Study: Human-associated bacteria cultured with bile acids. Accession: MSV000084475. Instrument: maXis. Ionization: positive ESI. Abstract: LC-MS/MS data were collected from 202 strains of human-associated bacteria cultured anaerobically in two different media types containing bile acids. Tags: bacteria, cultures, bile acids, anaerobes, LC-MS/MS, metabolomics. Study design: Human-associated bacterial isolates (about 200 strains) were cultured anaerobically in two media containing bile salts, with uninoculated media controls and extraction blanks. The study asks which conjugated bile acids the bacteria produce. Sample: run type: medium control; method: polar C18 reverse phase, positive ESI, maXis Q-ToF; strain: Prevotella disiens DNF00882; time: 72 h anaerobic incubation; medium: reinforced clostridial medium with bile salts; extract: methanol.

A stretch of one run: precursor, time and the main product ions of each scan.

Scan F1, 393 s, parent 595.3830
mz_values: [138.925,184.098,213.056,213.986,226.167,252.870,270.877,319.203,541.492,595.376]
intensity_values: [6,6,7,6,6,50,8,7,8,100]

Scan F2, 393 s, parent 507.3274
mz_values: [111.023,128.938,256.237,334.304,400.812,463.823,470.217,482.807,485.245,507.326]
intensity_values: [7,14,11,7,8,9,7,7,7,100]

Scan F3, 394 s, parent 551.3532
mz_values: [140.051,171.050,182.144,186.071,200.094,335.043,339.852,345.226,465.241,551.350]
intensity_values: [7,6,9,6,6,6,6,5,7,100]

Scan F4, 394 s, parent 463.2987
mz_values: [127.020,128.936,158.947,171.047,184.878,190.908,387.164,460.352,461.348,463.302]
intensity_values: [8,27,8,9,17,8,14,15,9,100]

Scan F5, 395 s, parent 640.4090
mz_values: [139.101,282.995,300.949,301.138,304.957,368.889,394.895,474.973,599.140,640.413]
intensity_values: [38,39,38,41,46,67,45,36,41,100]

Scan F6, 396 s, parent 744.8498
mz_values: [90.957,200.940,226.944,242.928,253.849,253.874,336.926,446.898,472.909,558.014]
intensity_values: [26,100,37,13,13,23,48,12,14,13]

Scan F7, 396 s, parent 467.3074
mz_values: [128.935,202.885,207.089,262.906,331.203,343.202,464.308,464.745,465.310,467.308]
intensity_values: [20,11,9,11,9,9,42,12,9,100]

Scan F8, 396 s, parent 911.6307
mz_values: [90.958,106.952,158.954,200.944,226.943,362.917,547.233,608.837,650.863,911.640]
intensity_values: [15,10,12,33,42,11,9,12,9,100]

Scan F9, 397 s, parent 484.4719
mz_values: [88.056,90.960,228.222,229.226,246.231,255.222,256.254,283.255,437.260,484.466]
intensity_values: [11,10,87,18,17,28,31,100,12,53]

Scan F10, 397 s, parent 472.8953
mz_values: [125.972,145.007,158.956,190.885,200.941,301.134,315.113,336.923,471.245,471.318]
intensity_values: [9,6,16,8,100,5,7,8,7,7]

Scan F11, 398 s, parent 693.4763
mz_values: [90.957,128.935,200.939,216.910,226.938,264.923,310.253,315.193,360.321,693.476]
intensity_values: [13,17,19,17,22,15,12,14,18,100]

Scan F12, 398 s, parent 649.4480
mz_values: [174.942,193.075,205.032,231.136,252.872,310.916,311.238,388.843,393.243,649.450]
intensity_values: [14,7,6,6,7,24,8,11,7,100]

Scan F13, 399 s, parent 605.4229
mz_values: [128.939,158.953,181.074,200.942,226.940,242.930,242.955,264.916,336.916,605.424]
intensity_values: [11,14,7,100,16,10,7,8,15,64]

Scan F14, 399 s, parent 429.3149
mz_values: [90.957,156.934,158.949,226.941,248.129,301.280,311.139,426.474,427.307,429.315]
intensity_values: [76,8,65,35,6,6,7,8,14,100]

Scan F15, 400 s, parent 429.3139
mz_values: [90.957,131.085,156.932,157.985,158.949,160.956,226.941,311.282,427.302,429.312]
intensity_values: [25,3,3,3,29,3,7,3,4,100]

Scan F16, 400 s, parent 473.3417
mz_values: [80.928,130.102,174.942,200.938,229.137,241.227,251.077,344.812,471.247,473.345]
intensity_values: [6,6,5,20,6,6,5,6,5,100]

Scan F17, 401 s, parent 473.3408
mz_values: [86.041,150.048,175.017,199.184,200.939,213.231,218.190,378.422,435.221,473.342]
intensity_values: [8,5,5,5,37,6,5,5,6,100]

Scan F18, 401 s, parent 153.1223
mz_values: [79.034,96.062,109.055,124.071,125.091,127.073,153.123]
intensity_values: [11,11,3,6,12,4,100]

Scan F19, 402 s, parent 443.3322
mz_values: [83.063,109.087,128.937,149.115,184.144,229.094,262.856,305.199,394.435,443.334]
intensity_values: [9,10,22,7,8,9,8,7,9,100]

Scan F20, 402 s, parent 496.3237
mz_values: [83.042,90.957,158.950,226.939,263.118,349.153,481.310,489.264,494.453,496.326]
intensity_values: [16,35,99,100,12,11,12,13,14,39]

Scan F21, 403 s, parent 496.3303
mz_values: [83.040,90.957,158.946,184.873,226.944,353.394,358.143,443.404,493.222,496.329]
intensity_values: [10,73,31,9,49,7,8,10,9,100]

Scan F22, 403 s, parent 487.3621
mz_values: [80.928,90.957,167.089,217.091,228.211,256.252,283.255,484.252,485.473,487.362]
intensity_values: [13,13,6,7,7,6,28,6,7,100]

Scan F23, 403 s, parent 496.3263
mz_values: [83.041,90.958,158.949,226.939,357.133,431.370,463.256,477.357,493.323,496.328]
intensity_values: [7,27,33,38,4,4,4,4,4,100]

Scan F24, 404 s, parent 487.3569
mz_values: [80.925,228.224,283.253,284.260,284.833,357.142,447.295,484.475,485.378,487.357]
intensity_values: [11,9,12,6,6,7,8,8,8,100]

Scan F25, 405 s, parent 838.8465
mz_values: [158.949,174.938,200.940,226.940,294.929,336.923,361.223,362.921,430.914,436.214]
intensity_values: [21,9,9,100,11,8,9,66,19,7]

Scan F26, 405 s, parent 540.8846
mz_values: [158.952,200.939,224.872,226.943,240.224,256.254,285.290,311.293,338.334,538.290]
intensity_values: [18,100,6,9,6,26,7,40,6,6]

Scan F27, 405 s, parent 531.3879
mz_values: [90.960,158.949,189.004,226.937,256.241,283.260,394.942,421.168,463.386,531.385]
intensity_values: [18,13,5,8,9,13,6,6,6,100]

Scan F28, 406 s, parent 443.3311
mz_values: [159.101,184.874,191.985,268.058,283.272,384.304,397.190,419.725,441.304,443.327]
intensity_values: [8,5,6,7,8,5,5,6,11,100]

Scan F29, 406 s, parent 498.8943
mz_values: [83.041,90.958,158.950,184.874,226.939,488.984,496.237,496.331,496.830,497.335]
intensity_values: [17,100,99,21,24,15,14,63,51,28]

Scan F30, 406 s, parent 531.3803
mz_values: [90.958,192.914,226.939,241.091,283.255,370.878,393.194,453.801,526.207,531.383]
intensity_values: [17,5,8,4,6,4,5,6,4,100]
